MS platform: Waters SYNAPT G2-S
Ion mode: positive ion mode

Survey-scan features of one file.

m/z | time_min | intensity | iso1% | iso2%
246.068 | 15.64 | 3.1e2 | - | -
589.381 | 15.64 | 3.0e2 | - | -
302.193 | 15.64 | 2.4e2 | - | -
337.213 | 15.64 | 2.5e2 | - | -
634.387 | 15.65 | 4.1e2 | - | -
485.282 | 15.65 | 3.2e2 | - | -
191.650 | 15.69 | 2.3e2 | - | -
158.997 | 15.70 | 3.8e2 | - | -
372.757 | 15.70 | 2.4e2 | - | -
434.258 | 15.70 | 3.4e2 | - | -
532.303 | 15.70 | 2.6e2 | - | -
407.228 | 15.70 | 2.5e2 | - | -
570.340 | 15.70 | 2.3e2 | - | -
292.205 | 15.71 | 4.2e2 | - | -
331.211 | 15.71 | 2.5e2 | - | -
450.344 | 15.71 | 3.7e2 | - | -
370.290 | 15.71 | 3.2e2 | - | -
388.255 | 15.71 | 2.5e2 | - | -
611.348 | 15.72 | 3.0e2 | - | -
465.258 | 15.72 | 2.8e2 | - | -
478.261 | 15.73 | 3.2e2 | - | -
310.692 | 15.73 | 2.8e2 | - | -
551.276 | 15.73 | 3.6e2 | - | -
367.271 | 15.73 | 2.4e2 | - | -
559.318 | 15.73 | 2.4e2 | - | -
254.164 | 15.73 | 2.8e2 | - | -
408.260 | 15.74 | 2.4e2 | - | -
395.762 | 15.74 | 3.2e2 | - | -
549.336 | 15.74 | 2.4e2 | - | -
407.221 | 15.75 | 4.3e2 | - | -
260.164 | 15.75 | 3.4e2 | - | -
478.273 | 15.75 | 2.7e2 | - | -
379.270 | 15.75 | 2.4e2 | - | -
383.293 | 15.75 | 3.6e2 | - | -
388.723 | 15.75 | 2.6e2 | - | -
318.199 | 15.76 | 3.6e2 | - | -
758.208 | 15.76 | 3.8e2 | - | -
450.347 | 15.76 | 3.0e2 | - | -
474.304 | 15.76 | 2.6e2 | - | -
339.228 | 15.76 | 4.3e2 | - | -
434.260 | 15.76 | 3.9e2 | - | -
332.228 | 15.76 | 3.7e2 | 49 | -
413.316 | 15.76 | 2.4e2 | - | -
506.274 | 15.77 | 3.2e2 | - | -
434.254 | 15.78 | 4.5e2 | - | -
388.719 | 15.78 | 3.1e2 | - | -
295.221 | 15.78 | 2.3e2 | - | -
372.751 | 15.78 | 2.8e2 | - | -
552.320 | 15.78 | 3.6e2 | - | -
552.283 | 15.78 | 2.4e2 | - | -
635.393 | 15.78 | 2.3e2 | - | -
569.338 | 15.79 | 4.4e2 | - | -
408.264 | 15.79 | 3.2e2 | - | -
532.308 | 15.79 | 2.7e2 | - | -
563.348 | 15.79 | 2.4e2 | - | -
463.250 | 15.79 | 3.7e2 | - | -
374.256 | 15.80 | 3.7e2 | - | -
294.670 | 15.80 | 2.4e2 | - | -
499.296 | 15.80 | 4.4e2 | - | -
256.969 | 15.80 | 4.1e2 | - | -
310.190 | 15.80 | 3.8e2 | - | -
551.278 | 15.80 | 2.8e2 | - | -
473.327 | 15.80 | 2.5e2 | - | -
407.222 | 15.81 | 3.5e2 | - | -
295.198 | 15.81 | 3.2e2 | - | -
279.095 | 15.81 | 4.1e2 | - | -
158.013 | 15.81 | 4.0e2 | - | -
434.235 | 15.82 | 2.4e2 | - | -
403.257 | 15.82 | 2.6e2 | - | -
478.267 | 15.83 | 4.3e2 | - | -
479.278 | 15.83 | 3.4e2 | - | -
395.763 | 15.83 | 4.5e2 | - | -
111.091 | 15.83 | 3.0e2 | - | -
500.286 | 15.83 | 3.6e2 | - | -
147.012 | 15.83 | 2.4e2 | - | -
222.032 | 15.84 | 3.8e2 | - | -
544.304 | 15.84 | 3.6e2 | - | -
418.235 | 15.84 | 2.6e2 | - | -
611.349 | 15.84 | 2.3e2 | - | -
350.726 | 15.84 | 2.4e2 | - | -
551.283 | 15.84 | 3.5e2 | - | -
434.260 | 15.84 | 3.2e2 | - | -
473.322 | 15.84 | 2.5e2 | - | -
295.195 | 15.85 | 4.1e2 | - | -
492.316 | 15.86 | 3.4e2 | - | -
427.329 | 15.86 | 2.3e2 | - | -
222.030 | 15.87 | 3.8e2 | - | -
434.251 | 15.87 | 4.2e2 | - | -
383.292 | 15.87 | 3.2e2 | - | -
591.384 | 15.87 | 3.1e2 | - | -
619.375 | 15.87 | 2.4e2 | - | -
170.130 | 15.87 | 2.3e2 | - | -
263.078 | 15.88 | 3.8e2 | - | -
519.321 | 15.88 | 3.6e2 | - | -
518.312 | 15.88 | 3.0e2 | - | -
549.332 | 15.91 | 4.2e2 | - | -
260.166 | 15.91 | 4.1e2 | - | -
388.753 | 15.91 | 3.6e2 | - | -
246.069 | 15.91 | 3.0e2 | - | -
395.268 | 15.91 | 2.3e2 | - | -
226.193 | 15.92 | 2.9e2 | - | -
450.349 | 15.92 | 3.8e2 | - | -
158.999 | 15.92 | 3.1e2 | - | -
288.217 | 15.92 | 2.9e2 | - | -
374.256 | 15.92 | 2.8e2 | - | -
372.756 | 15.93 | 4.2e2 | 37 | -
569.338 | 15.93 | 3.0e2 | - | -
367.273 | 15.93 | 2.6e2 | - | -
479.279 | 15.93 | 4.5e2 | - | -
226.189 | 15.93 | 3.4e2 | - | -
500.297 | 15.93 | 3.2e2 | - | -
519.318 | 15.93 | 2.7e2 | - | -
502.291 | 15.93 | 2.3e2 | - | -
589.383 | 15.94 | 3.2e2 | - | -
532.305 | 15.94 | 2.7e2 | - | -
383.296 | 15.94 | 3.8e2 | - | -
565.327 | 15.95 | 4.5e2 | - | -
566.334 | 15.95 | 3.6e2 | - | -
388.254 | 15.95 | 2.9e2 | - | -
403.263 | 15.95 | 2.3e2 | - | -
169.121 | 15.95 | 3.0e2 | - | -
111.092 | 15.96 | 3.3e2 | - | -
147.012 | 15.96 | 3.1e2 | - | -
296.198 | 15.96 | 2.6e2 | - | -
369.283 | 15.96 | 3.6e2 | - | -
465.264 | 15.96 | 3.6e2 | - | -
351.212 | 15.96 | 3.1e2 | - | -
500.287 | 15.96 | 2.6e2 | - | -
374.256 | 15.96 | 2.9e2 | - | -
266.174 | 15.96 | 2.5e2 | - | -
350.721 | 15.97 | 4.0e2 | - | -
318.199 | 15.97 | 2.6e2 | - | -
246.068 | 15.97 | 2.4e2 | - | -
248.180 | 15.98 | 2.6e2 | - | -
379.270 | 15.98 | 2.6e2 | - | -
544.308 | 15.98 | 2.5e2 | - | -
351.219 | 16.00 | 2.7e2 | - | -
273.063 | 16.00 | 3.0e2 | - | -
158.013 | 16.01 | 4.2e2 | - | -
588.374 | 16.01 | 4.2e2 | - | -
226.181 | 16.01 | 2.3e2 | - | -
551.315 | 16.01 | 3.5e2 | - | -
500.282 | 16.02 | 4.6e2 | - | -
569.341 | 16.02 | 4.0e2 | - | -
479.273 | 16.02 | 3.9e2 | - | -
450.349 | 16.02 | 3.6e2 | - | -
566.342 | 16.02 | 2.7e2 | - | -
338.967 | 16.02 | 2.3e2 | - | -
318.204 | 16.02 | 3.9e2 | - | -
222.032 | 16.02 | 2.3e2 | - | -
549.336 | 16.03 | 2.9e2 | - | -
332.728 | 16.03 | 2.4e2 | - | -
367.271 | 16.03 | 2.3e2 | - | -
500.298 | 16.03 | 2.5e2 | - | -
351.213 | 16.03 | 2.8e2 | - | -
463.242 | 16.04 | 2.9e2 | - | -
473.324 | 16.04 | 3.3e2 | - | -
395.765 | 16.04 | 4.2e2 | - | -
374.757 | 16.05 | 4.0e2 | - | -
295.218 | 16.05 | 2.3e2 | - | -
388.256 | 16.05 | 2.9e2 | - | -
589.385 | 16.05 | 2.6e2 | - | -
389.221 | 16.05 | 2.3e2 | - | -
388.720 | 16.07 | 4.6e2 | - | -
544.309 | 16.07 | 2.7e2 | - | -
273.062 | 16.08 | 3.1e2 | - | -
374.261 | 16.08 | 2.6e2 | - | -
337.234 | 16.08 | 2.6e2 | - | -
500.277 | 16.08 | 3.6e2 | - | -
323.199 | 16.08 | 2.4e2 | - | -
634.397 | 16.09 | 4.1e2 | - | -
310.191 | 16.10 | 3.5e2 | - | -
473.324 | 16.10 | 2.7e2 | - | -
191.651 | 16.10 | 2.6e2 | - | -
634.387 | 16.10 | 3.3e2 | - | -
518.309 | 16.10 | 2.5e2 | - | -
350.719 | 16.10 | 3.1e2 | 32 | -
390.219 | 16.10 | 2.4e2 | - | -
383.295 | 16.11 | 3.4e2 | 27 | -
563.346 | 16.11 | 3.0e2 | - | -
411.223 | 16.11 | 2.8e2 | - | -
170.130 | 16.14 | 2.8e2 | - | -
478.275 | 16.14 | 2.6e2 | - | -
351.215 | 16.14 | 2.5e2 | - | -
369.285 | 16.14 | 2.3e2 | - | -
507.320 | 16.14 | 2.4e2 | - | -
506.271 | 16.14 | 2.3e2 | - | -
291.171 | 16.15 | 2.7e2 | - | -
532.306 | 16.16 | 2.8e2 | - | -
295.222 | 16.16 | 2.7e2 | - | -
481.340 | 16.16 | 2.3e2 | - | -
474.301 | 16.17 | 2.3e2 | - | -
273.062 | 16.18 | 3.8e2 | - | -
411.222 | 16.18 | 2.8e2 | - | -
427.330 | 16.18 | 2.6e2 | - | -
389.219 | 16.18 | 2.3e2 | - | -
519.324 | 16.18 | 2.5e2 | - | -
500.292 | 16.19 | 3.2e2 | - | -
295.195 | 16.19 | 2.8e2 | - | -
260.165 | 16.19 | 2.7e2 | - | -
383.296 | 16.19 | 3.9e2 | - | -
549.326 | 16.20 | 3.3e2 | - | -
550.332 | 16.21 | 2.5e2 | - | -
332.729 | 16.21 | 2.6e2 | - | -
489.279 | 16.21 | 2.3e2 | - | -
328.711 | 16.21 | 2.3e2 | - | -
232.991 | 16.22 | 2.6e2 | - | -
634.400 | 16.22 | 2.8e2 | - | -
407.223 | 16.22 | 3.3e2 | - | -
295.223 | 16.22 | 2.8e2 | - | -
635.397 | 16.22 | 2.4e2 | - | -
254.164 | 16.22 | 2.3e2 | - | -
550.317 | 16.23 | 4.1e2 | - | -
310.193 | 16.24 | 3.3e2 | - | -
372.757 | 16.24 | 3.5e2 | - | -
551.323 | 16.24 | 2.4e2 | - | -
634.391 | 16.25 | 4.3e2 | - | -
279.094 | 16.25 | 3.5e2 | - | -
351.215 | 16.25 | 2.3e2 | - | -
191.648 | 16.28 | 4.2e2 | - | -
589.387 | 16.28 | 3.0e2 | - | -
374.757 | 16.28 | 2.6e2 | - | -
433.257 | 16.28 | 4.3e2 | - | -
427.326 | 16.28 | 2.6e2 | - | -
221.030 | 16.28 | 2.4e2 | - | -
273.060 | 16.28 | 2.7e2 | - | -
284.332 | 16.28 | 3.6e2 | 27 | -
388.720 | 16.28 | 3.0e2 | - | -
396.268 | 16.29 | 2.3e2 | - | -
383.289 | 16.29 | 3.7e2 | - | -
479.278 | 16.29 | 3.2e2 | - | -
396.262 | 16.29 | 2.6e2 | - | -
389.220 | 16.29 | 2.5e2 | - | -
566.335 | 16.30 | 2.4e2 | - | -
296.192 | 16.30 | 3.0e2 | - | -
185.165 | 16.31 | 3.4e2 | - | -
551.318 | 16.31 | 2.5e2 | - | -
147.012 | 16.31 | 2.7e2 | - | -
495.355 | 16.32 | 2.8e2 | - | -
500.294 | 16.32 | 2.6e2 | - | -
589.389 | 16.33 | 3.0e2 | - | -
254.165 | 16.33 | 2.4e2 | - | -
388.254 | 16.33 | 4.1e2 | - | -
634.393 | 16.33 | 2.4e2 | - | -
394.307 | 16.37 | 3.0e2 | - | -
435.245 | 16.37 | 2.6e2 | - | -
295.197 | 16.37 | 3.5e2 | - | -
473.325 | 16.37 | 3.2e2 | - | -
264.234 | 16.38 | 2.6e2 | - | -
499.295 | 16.38 | 4.2e2 | - | -
532.321 | 16.38 | 4.1e2 | - | -
317.706 | 16.38 | 2.6e2 | - | -
588.380 | 16.39 | 4.6e2 | - | -
313.128 | 16.39 | 4.1e2 | - | -
550.316 | 16.39 | 3.8e2 | - | -
501.283 | 16.39 | 2.4e2 | - | -
310.190 | 16.40 | 2.7e2 | - | -
214.954 | 16.40 | 2.4e2 | - | -
478.263 | 16.41 | 3.1e2 | - | -
563.346 | 16.41 | 3.6e2 | - | -
550.322 | 16.41 | 2.4e2 | - | -
191.649 | 16.41 | 2.6e2 | - | -
481.322 | 16.41 | 2.4e2 | 53 | -
379.274 | 16.42 | 4.1e2 | - | -
338.966 | 16.42 | 2.8e2 | - | -
633.389 | 16.42 | 3.3e2 | - | -
296.193 | 16.43 | 3.2e2 | - | -
313.127 | 16.43 | 3.5e2 | - | -
240.988 | 16.43 | 3.2e2 | - | -
328.707 | 16.43 | 2.5e2 | - | -
351.211 | 16.43 | 2.3e2 | - | -
532.327 | 16.43 | 2.6e2 | - | -
170.130 | 16.44 | 2.4e2 | - | -
279.097 | 16.44 | 2.4e2 | - | -
295.221 | 16.45 | 4.1e2 | - | -
479.272 | 16.45 | 2.6e2 | - | -
532.309 | 16.45 | 3.3e2 | - | -
396.259 | 16.45 | 2.7e2 | - | -
500.297 | 16.46 | 3.2e2 | - | -
379.270 | 16.46 | 2.3e2 | - | -
473.325 | 16.46 | 3.4e2 | - | -
499.296 | 16.47 | 4.6e2 | - | -
792.178 | 16.48 | 2.4e2 | - | -
414.954 | 16.49 | 2.4e2 | - | -
147.011 | 16.50 | 2.9e2 | - | -
338.968 | 16.50 | 3.6e2 | - | -
396.263 | 16.51 | 4.0e2 | - | -
273.062 | 16.51 | 3.0e2 | - | -
550.337 | 16.51 | 2.3e2 | - | -
564.330 | 16.52 | 3.6e2 | - | -
545.335 | 16.53 | 3.3e2 | - | -
367.271 | 16.53 | 2.9e2 | - | -
479.277 | 16.53 | 2.7e2 | - | -
310.191 | 16.53 | 2.3e2 | - | -
564.338 | 16.54 | 2.8e2 | 47 | -
374.759 | 16.55 | 3.6e2 | - | -
373.254 | 16.55 | 2.7e2 | - | -
550.330 | 16.55 | 2.7e2 | - | -
291.170 | 16.55 | 2.6e2 | - | -
495.351 | 16.56 | 2.9e2 | - | -
388.719 | 16.56 | 3.7e2 | - | -
124.025 | 16.60 | 3.3e2 | - | -
407.221 | 16.60 | 3.9e2 | - | -
633.391 | 16.60 | 3.2e2 | - | -
332.730 | 16.60 | 3.5e2 | - | -
277.040 | 16.60 | 2.6e2 | - | -
495.356 | 16.61 | 3.0e2 | - | -
479.271 | 16.61 | 2.8e2 | - | -
473.322 | 16.61 | 4.1e2 | 65 | -
383.292 | 16.62 | 3.9e2 | - | -
279.095 | 16.62 | 4.6e2 | - | -
433.258 | 16.62 | 4.4e2 | - | -
388.756 | 16.62 | 2.6e2 | - | -
249.028 | 16.62 | 2.5e2 | - | -
564.334 | 16.62 | 3.6e2 | 43 | -
489.409 | 16.62 | 3.2e2 | - | -
248.182 | 16.63 | 2.3e2 | - | -
481.325 | 16.63 | 2.5e2 | - | -
317.198 | 16.63 | 4.3e2 | - | -
240.987 | 16.63 | 3.0e2 | - | -
374.753 | 16.63 | 2.7e2 | - | -
372.760 | 16.63 | 2.6e2 | - | -
273.063 | 16.63 | 2.5e2 | - | -
531.318 | 16.65 | 3.0e2 | - | -
564.328 | 16.65 | 3.3e2 | - | -
544.306 | 16.65 | 2.6e2 | - | -
550.330 | 16.65 | 2.8e2 | - | -
411.223 | 16.67 | 2.7e2 | - | -
374.759 | 16.67 | 2.4e2 | - | -
434.245 | 16.68 | 2.7e2 | - | -
451.349 | 16.68 | 2.3e2 | - | -
279.094 | 16.69 | 4.7e2 | - | -
500.298 | 16.69 | 2.6e2 | - | -
269.222 | 16.69 | 3.4e2 | - | -
379.272 | 16.69 | 2.8e2 | - | -
373.261 | 16.69 | 2.8e2 | 58 | -
463.248 | 16.69 | 4.7e2 | - | -
550.317 | 16.69 | 4.5e2 | - | -
295.221 | 16.69 | 3.2e2 | - | -
273.061 | 16.69 | 2.7e2 | - | -
410.292 | 16.70 | 2.6e2 | - | -
317.201 | 16.70 | 4.7e2 | - | -
550.335 | 16.71 | 4.6e2 | - | -
341.094 | 16.71 | 2.7e2 | - | -
439.168 | 16.71 | 4.0e2 | - | -
227.213 | 16.72 | 2.7e2 | - | -
506.275 | 16.72 | 2.3e2 | - | -
500.285 | 16.72 | 4.3e2 | - | -
332.225 | 16.72 | 4.0e2 | - | -
262.983 | 16.72 | 2.3e2 | - | -
252.198 | 16.73 | 3.6e2 | - | -
170.129 | 16.74 | 3.3e2 | - | -
434.233 | 16.74 | 3.3e2 | 47 | -
478.262 | 16.74 | 2.5e2 | - | -
379.275 | 16.74 | 2.5e2 | - | -
519.320 | 16.75 | 2.5e2 | - | -
531.323 | 16.75 | 3.5e2 | - | -
294.694 | 16.76 | 4.4e2 | - | -
450.820 | 16.76 | 4.1e2 | 42 | -
124.025 | 16.77 | 3.9e2 | - | -
495.355 | 16.77 | 3.0e2 | - | -
433.261 | 16.77 | 2.9e2 | - | -
379.270 | 16.77 | 2.7e2 | - | -
374.757 | 16.78 | 3.8e2 | - | -
564.334 | 16.78 | 3.3e2 | - | -
373.258 | 16.78 | 3.1e2 | - | -
332.333 | 16.78 | 2.7e2 | - | -
546.321 | 16.78 | 2.4e2 | - | -
295.221 | 16.78 | 3.0e2 | - | -
564.352 | 16.78 | 2.3e2 | - | -
338.972 | 16.79 | 2.6e2 | - | -
474.323 | 16.79 | 2.3e2 | - | -
388.755 | 16.82 | 2.6e2 | - | -
295.195 | 16.83 | 2.5e2 | - | -
507.323 | 16.83 | 2.6e2 | - | -
242.224 | 16.84 | 2.6e2 | - | -
388.251 | 16.84 | 4.7e2 | - | -
277.038 | 16.84 | 2.3e2 | - | -
434.236 | 16.85 | 3.1e2 | 37 | -
379.271 | 16.85 | 2.8e2 | - | -
270.218 | 16.85 | 2.5e2 | - | -
240.988 | 16.85 | 3.6e2 | - | -
181.171 | 16.86 | 2.5e2 | - | -
451.348 | 16.86 | 3.0e2 | - | -
335.344 | 16.86 | 2.4e2 | - | -
240.207 | 16.87 | 4.3e2 | - | -
167.155 | 16.87 | 3.3e2 | - | -
285.336 | 16.87 | 2.3e2 | - | -
550.316 | 16.87 | 4.4e2 | - | -
262.983 | 16.88 | 2.4e2 | - | -
500.297 | 16.88 | 2.3e2 | - | -
450.821 | 16.88 | 3.1e2 | 60 | -
500.287 | 16.89 | 4.1e2 | - | -
550.325 | 16.89 | 3.8e2 | - | -
451.346 | 16.89 | 2.9e2 | - | -
407.223 | 16.89 | 3.2e2 | - | -
481.325 | 16.89 | 2.9e2 | - | -
633.393 | 16.90 | 2.6e2 | - | -
507.326 | 16.90 | 2.5e2 | - | -
285.335 | 16.90 | 2.5e2 | - | -
